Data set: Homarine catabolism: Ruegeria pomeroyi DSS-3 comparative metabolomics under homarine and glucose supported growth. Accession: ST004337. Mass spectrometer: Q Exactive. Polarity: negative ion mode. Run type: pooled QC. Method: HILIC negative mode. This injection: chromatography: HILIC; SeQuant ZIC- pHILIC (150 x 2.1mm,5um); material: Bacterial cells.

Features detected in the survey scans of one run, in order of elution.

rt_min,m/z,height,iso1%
0.61,108.0555,1.1e5,-
0.61,67.0289,9.1e4,-
0.61,116.0242,5.9e4,-
0.61,173.0459,5.7e4,-
0.61,84.0191,5.0e4,-
0.61,146.0350,4.8e4,-
0.61,115.0501,4.2e4,-
0.61,191.0932,4.0e4,-
0.63,294.1792,4.1e4,-
0.63,227.4488,3.8e4,-
0.63,117.0909,3.8e4,-
0.63,139.9745,3.1e4,-
0.65,126.9039,3.2e4,-
0.69,96.9836,3.9e4,-
0.71,143.0703,3.4e4,-
0.72,166.9565,5.1e4,-
0.72,225.0890,3.5e4,-
0.74,135.9699,3.6e4,-
0.76,61.0167,6.1e4,-
0.77,164.0344,3.3e4,-
0.77,187.0970,3.2e4,-
0.77,118.0035,3.2e4,-
0.79,61.0030,5.3e4,-
0.79,157.0112,3.5e4,-
0.81,140.0455,4.0e4,-
0.81,84.0191,3.6e4,-
0.81,123.0664,3.6e4,-
0.82,152.0343,3.5e4,-
0.82,227.4394,3.3e4,-
0.84,160.0507,3.8e4,-
0.91,114.9343,6.0e4,-
0.91,184.0622,3.5e4,-
0.91,101.0344,3.3e4,-
0.91,118.9171,3.3e4,-
0.91,272.0189,2.9e4,-
0.92,89.0132,3.1e4,-
0.97,126.9039,3.0e4,-
0.99,61.0165,6.4e4,-
0.99,61.0033,4.4e4,-
1.00,227.4272,3.8e4,-
1.02,118.0035,3.5e4,-
1.02,194.9392,3.1e4,-
1.04,216.0885,5.9e4,-
1.04,116.0243,4.8e4,-
1.04,160.0507,3.7e4,-
1.04,152.0343,3.5e4,-
1.04,191.0930,3.1e4,-
1.04,135.0301,3.0e4,-
1.04,191.0568,2.9e4,-
1.05,227.4233,3.1e4,-
1.05,337.3307,3.0e4,-
1.07,118.9170,3.4e4,-
1.08,201.0773,3.0e4,-
1.10,102.0548,9.9e4,-
1.12,174.0776,4.9e4,-
1.12,61.0271,3.6e4,-
1.12,133.0589,3.4e4,-
1.13,190.0727,4.5e4,-
1.13,151.0616,3.4e4,-
1.15,672.4881,4.8e4,-
1.15,773.5334,3.8e4,-
1.15,61.0262,3.8e4,-
1.15,143.0704,3.6e4,-
1.15,61.0051,3.0e4,-
1.17,156.9955,3.2e4,-
1.18,227.4173,3.2e4,-
1.18,686.5037,3.0e4,-
1.20,239.0593,6.5e4,-
1.21,150.0298,3.8e4,-
1.21,265.1572,3.7e4,-
1.21,225.0889,3.5e4,-
1.21,140.0455,3.5e4,-
1.21,151.0503,3.0e4,-
1.23,165.0401,7.7e4,-
1.23,108.0191,7.7e4,-
1.23,481.0348,4.8e4,-
1.23,94.0286,3.4e4,-
1.23,859.3815,3.3e4,-
1.23,92.0322,3.2e4,-
1.23,479.0697,3.0e4,-
1.26,611.2549,1.2e5,31
1.26,426.9677,7.4e4,-
1.26,465.0397,3.9e4,-
1.27,429.0725,3.5e4,-
1.29,298.9429,2.6e5,-
1.29,265.1479,1.2e5,-
1.29,401.0273,8.5e4,-
1.29,415.0571,5.0e4,-
1.30,481.3371,3.5e4,-
1.30,227.4137,3.3e4,-
1.32,351.0447,2.7e5,13
1.32,315.0638,9.9e4,-
1.32,379.0764,3.7e4,-
1.33,417.0224,9.8e4,-
1.33,365.0603,9.1e4,-
1.35,567.2292,1.9e5,31
1.35,301.0479,1.5e5,-
1.35,287.0324,9.8e4,-
1.35,248.0799,8.1e4,39
1.35,337.0148,6.1e4,-
